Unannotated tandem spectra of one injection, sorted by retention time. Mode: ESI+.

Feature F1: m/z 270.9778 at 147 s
94.893 3
103.075 5
135.003 100
148.909 4
203.102 6
220.114 6
229.216 9
267.123 3
270.975 3

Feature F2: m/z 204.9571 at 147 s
87.044 100
90.977 10
105.034 3
149.023 14
149.132 2

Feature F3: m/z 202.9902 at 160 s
92.893 2
95.074 2
118.922 2
133.100 3
135.003 100
145.097 2
152.985 2
161.096 15
184.978 3

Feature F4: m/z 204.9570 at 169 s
57.070 2
87.044 100
90.977 21
105.033 3
149.023 14
159.050 3
177.061 3

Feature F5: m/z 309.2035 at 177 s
67.067 4
87.920 4
90.977 20
93.892 5
104.992 9
172.980 23
228.231 5
240.919 5
309.204 100

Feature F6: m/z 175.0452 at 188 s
60.056 5
62.015 7
70.065 5
74.891 5
101.060 8
115.037 6
115.075 7
116.071 12
119.019 7
121.035 5
133.035 12
137.029 7
145.035 6
147.050 9
150.093 5
151.045 6
156.983 8
157.102 5
158.092 6
158.977 5
171.943 5
175.045 100

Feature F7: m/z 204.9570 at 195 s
57.070 3
87.044 100
90.977 17
105.034 5
133.035 5
149.023 12
151.046 3
159.050 4
177.061 5
187.045 4
187.112 2

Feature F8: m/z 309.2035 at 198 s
90.977 16
104.992 10
128.112 5
134.098 5
135.003 6
154.088 5
158.964 7
162.152 5
172.980 14
237.049 6
309.203 100

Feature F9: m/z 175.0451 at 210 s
57.905 4
60.056 7
70.065 7
86.060 5
101.060 5
115.037 10
115.076 7
116.071 11
129.055 5
133.035 8
149.066 7
151.045 8
157.102 6
158.092 5
175.045 100

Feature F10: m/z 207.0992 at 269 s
80.948 100
82.945 5
90.977 9
95.086 6
115.037 10
135.050 9
183.831 6
189.098 10
189.163 8
207.098 38

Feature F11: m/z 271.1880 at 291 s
61.991 5
135.003 100
165.040 6
203.102 7
271.188 69

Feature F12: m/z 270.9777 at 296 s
54.011 5
80.873 6
84.893 6
112.923 6
114.987 7
135.003 100
216.162 8
217.861 19

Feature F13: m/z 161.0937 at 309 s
53.057 6
59.049 6
87.044 22
101.060 21
129.055 17
133.034 21
133.065 20
151.045 21
161.096 100

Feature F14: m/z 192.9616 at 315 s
59.049 11
66.936 5
80.948 6
124.854 6
124.897 20
135.003 100
147.051 19
175.045 14
175.082 32

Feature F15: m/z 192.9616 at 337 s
59.049 7
80.948 9
118.996 4
121.035 8
124.898 17
135.003 100
147.050 8
157.834 5
175.012 5
175.045 8
175.082 23

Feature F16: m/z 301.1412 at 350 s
64.939 5
65.960 6
80.948 13
172.829 6
219.955 11
301.141 100

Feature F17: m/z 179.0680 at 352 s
57.070 3
85.065 3
101.003 3
119.019 34
119.085 3
121.035 3
133.016 4
133.035 7
135.050 3
137.030 28
143.055 4
147.051 3
151.027 7
151.045 5
161.030 50
161.048 19
161.066 100
161.095 5
165.061 3

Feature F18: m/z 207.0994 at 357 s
80.948 17
84.960 22
98.975 22
100.991 9
116.986 31
117.040 12
134.997 55
135.050 32
149.012 10
153.007 15
161.013 25
161.066 25
163.045 13
165.008 16
179.059 15
183.018 9
188.975 10
189.007 16
189.044 38
189.061 36
189.097 100
193.092 9

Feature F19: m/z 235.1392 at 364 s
84.960 1
115.037 2
119.019 2
121.061 1
121.871 2
145.034 2
147.968 2
163.028 3
179.107 3
189.839 2
191.060 3
199.081 3
199.119 2
209.070 3
211.031 2
216.901 11
216.951 3
217.075 2
217.092 3
217.129 18
221.264 3
235.139 100

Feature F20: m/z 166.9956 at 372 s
97.028 2
103.024 33
105.034 2
107.086 3
111.021 3
113.008 5
120.990 3
121.035 47
121.101 4
131.019 100
139.001 8
139.076 2
149.012 15
149.030 88
149.096 4
149.133 3
166.996 23

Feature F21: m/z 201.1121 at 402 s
55.055 36
57.070 39
73.065 15
81.070 23
83.049 26
89.060 15
95.086 31
101.060 100
103.075 13
108.045 14
109.101 28
111.044 61
117.091 15
123.080 17
123.117 15
127.075 15
129.055 83
141.091 17
145.122 17
147.065 60
183.102 20
201.111 24

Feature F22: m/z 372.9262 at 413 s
73.047 8
91.057 43
93.054 7
95.029 4
128.904 5
142.939 100
240.906 23
247.873 5
285.010 16
286.010 9
287.006 41
305.017 6
355.070 12
357.068 52
360.233 5

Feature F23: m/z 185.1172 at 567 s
55.055 22
57.070 20
69.070 72
81.070 20
83.086 57
93.070 20
95.086 24
97.065 28
97.101 45
107.086 65
109.101 22
111.081 22
121.101 57
123.117 22
125.096 38
139.112 64
149.096 34
149.133 52
161.973 40
167.107 77
167.143 49
185.115 100

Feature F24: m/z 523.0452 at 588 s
60.992 4
105.034 6
110.026 4
154.138 4
155.012 4
183.024 34
201.034 15
201.064 3
221.229 5
227.013 100
357.018 38
407.712 4

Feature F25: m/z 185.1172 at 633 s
55.055 25
69.070 65
81.070 21
83.086 63
93.070 24
95.086 20
97.065 25
97.101 47
107.086 74
109.065 19
109.101 22
111.080 25
121.101 67
123.117 18
125.096 47
139.112 66
149.096 34
149.133 52
161.973 34
167.107 78
167.143 46
185.115 100

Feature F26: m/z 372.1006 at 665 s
52.903 4
72.002 5
73.047 10
85.961 6
91.057 92
92.057 23
92.061 15
147.065 8
167.056 5
184.777 6
232.876 7
248.157 6
268.979 7
269.897 6
269.979 14
285.010 33
286.010 75
300.063 14
303.020 7
304.021 20
355.070 8
356.071 100

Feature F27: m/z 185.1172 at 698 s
55.055 25
57.070 21
69.070 72
81.070 23
83.086 58
93.070 19
97.065 22
97.101 48
107.086 69
109.065 19
109.101 24
111.081 25
121.101 72
123.117 20
125.096 26
139.112 64
149.096 37
149.133 54
161.973 21
167.107 82
167.143 45
185.115 100

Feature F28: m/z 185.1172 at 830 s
55.055 23
57.070 19
69.070 65
71.049 18
81.070 18
83.086 49
93.070 18
95.086 22
97.065 26
97.101 40
107.086 66
109.101 18
111.081 21
121.101 62
123.117 20
125.096 23
139.112 55
149.096 29
149.133 51
167.107 78
167.143 39
185.115 100

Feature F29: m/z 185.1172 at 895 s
55.055 20
57.070 17
69.070 63
81.070 16
83.086 54
85.065 16
93.070 27
95.086 21
97.065 20
97.101 39
107.086 67
109.101 24
111.081 20
121.101 59
123.117 19
125.096 30
139.112 61
149.096 35
149.133 48
167.107 78
167.143 40
185.115 100

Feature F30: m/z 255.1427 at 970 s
91.032 2
198.081 64
199.085 100

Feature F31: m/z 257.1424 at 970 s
57.070 1
93.028 2
109.101 1
200.077 39
201.081 68
257.143 100

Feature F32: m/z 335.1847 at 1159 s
165.055 68
166.058 100
167.060 77
335.187 30

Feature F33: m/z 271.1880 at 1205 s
95.086 2
221.248 3
229.216 5
271.188 100

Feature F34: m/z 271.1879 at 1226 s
71.086 5
77.091 3
99.081 6
107.086 3
128.079 3
152.830 2
170.000 3
229.216 4
271.188 100

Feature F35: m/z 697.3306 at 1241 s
84.111 5
112.144 6
218.845 11
218.857 10
298.221 5
342.829 6
383.235 6
697.331 100

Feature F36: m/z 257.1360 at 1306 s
164.913 4
257.136 100

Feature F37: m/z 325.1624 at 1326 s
62.892 3
63.995 3
75.106 3
82.873 3
123.105 4
151.162 3
197.248 4
304.181 5
325.163 100

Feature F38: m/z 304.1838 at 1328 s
89.880 4
111.117 32
114.047 5
117.978 5
129.120 5
153.004 8
154.003 6
155.019 13
156.019 9
171.014 100
172.013 74
182.118 31
220.089 8
221.102 8
221.257 6
222.104 22
237.097 36
238.099 77
286.173 9

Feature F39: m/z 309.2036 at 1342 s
52.054 5
59.049 11
68.946 5
117.091 11
137.941 6
139.113 6
146.969 7
210.894 7
271.964 6
309.204 100

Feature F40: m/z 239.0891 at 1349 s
74.106 3
99.856 3
113.047 3
119.086 4
171.099 4
219.144 6
239.090 100

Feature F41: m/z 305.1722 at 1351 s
94.954 4
131.936 4
157.083 6
171.099 13
185.115 11
191.092 4
217.132 10
239.107 5
305.173 100

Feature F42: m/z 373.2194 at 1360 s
91.057 5
91.920 5
130.067 6
218.060 15
287.007 6
291.297 5
373.220 100

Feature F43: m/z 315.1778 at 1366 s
66.025 3
95.086 4
125.096 8
130.929 4
141.091 4
207.181 4
244.845 4
251.201 7
258.297 4
305.789 3
315.178 100

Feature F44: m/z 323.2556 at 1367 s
129.975 7
132.055 7
215.820 7
218.194 7
218.846 16
218.858 6
323.256 100

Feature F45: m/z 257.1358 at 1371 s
62.004 3
163.112 3
257.136 100

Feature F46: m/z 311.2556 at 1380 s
100.103 6
110.054 5
140.155 6
221.267 9
309.724 6
311.256 100

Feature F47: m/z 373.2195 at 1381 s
74.053 3
124.133 4
136.023 4
157.083 6
185.115 4
214.808 26
313.197 4
373.220 100

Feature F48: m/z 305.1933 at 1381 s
51.990 25
73.905 27
80.001 26
80.056 26
96.909 26
149.918 29
149.925 31
157.084 40
158.882 28
171.099 100
177.060 29
185.115 37
221.282 30
224.155 25
237.912 30

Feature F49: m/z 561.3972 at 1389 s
70.941 4
82.111 4
165.806 4
167.121 5
168.993 4
197.216 4
215.958 12
215.971 15
216.223 5
248.015 4
284.041 5
492.196 4
561.398 100

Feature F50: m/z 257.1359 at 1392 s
90.119 2
93.115 2
169.972 2
186.182 2
187.813 2
218.247 2
242.839 2
257.136 100

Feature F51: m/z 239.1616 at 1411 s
57.088 9
77.994 11
78.887 13
208.056 11
216.193 53
239.162 100

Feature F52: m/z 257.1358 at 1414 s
52.981 2
257.136 100

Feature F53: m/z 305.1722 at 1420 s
71.918 5
90.120 5
112.120 6
138.912 5
140.064 6
157.084 7
171.099 7
199.169 6
215.128 34
278.166 6
305.172 100

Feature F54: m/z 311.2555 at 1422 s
51.038 4
93.031 5
148.142 4
150.087 6
311.256 100

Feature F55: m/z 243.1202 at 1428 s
65.778 3
77.409 3
77.804 3
88.701 3
102.674 3
109.196 3
110.573 3
111.717 3
114.423 3
175.035 3
189.752 4
216.598 14
243.121 100

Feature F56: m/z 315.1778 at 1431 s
108.134 3
138.889 3
205.881 3
301.293 3
315.178 100

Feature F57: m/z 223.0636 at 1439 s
80.872 5
106.077 6
110.131 6
149.023 100
177.055 27
182.067 6
210.807 8
218.037 9
218.047 12
223.064 42

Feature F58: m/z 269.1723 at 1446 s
82.016 6
169.047 9
213.188 7
220.815 12
269.172 100

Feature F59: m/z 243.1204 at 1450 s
67.025 3
230.764 4
239.729 4
243.121 100

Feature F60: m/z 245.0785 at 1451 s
115.039 29
153.950 17
153.957 17
216.905 40
245.079 100

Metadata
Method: laboratory 24
Run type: blank
Dataset: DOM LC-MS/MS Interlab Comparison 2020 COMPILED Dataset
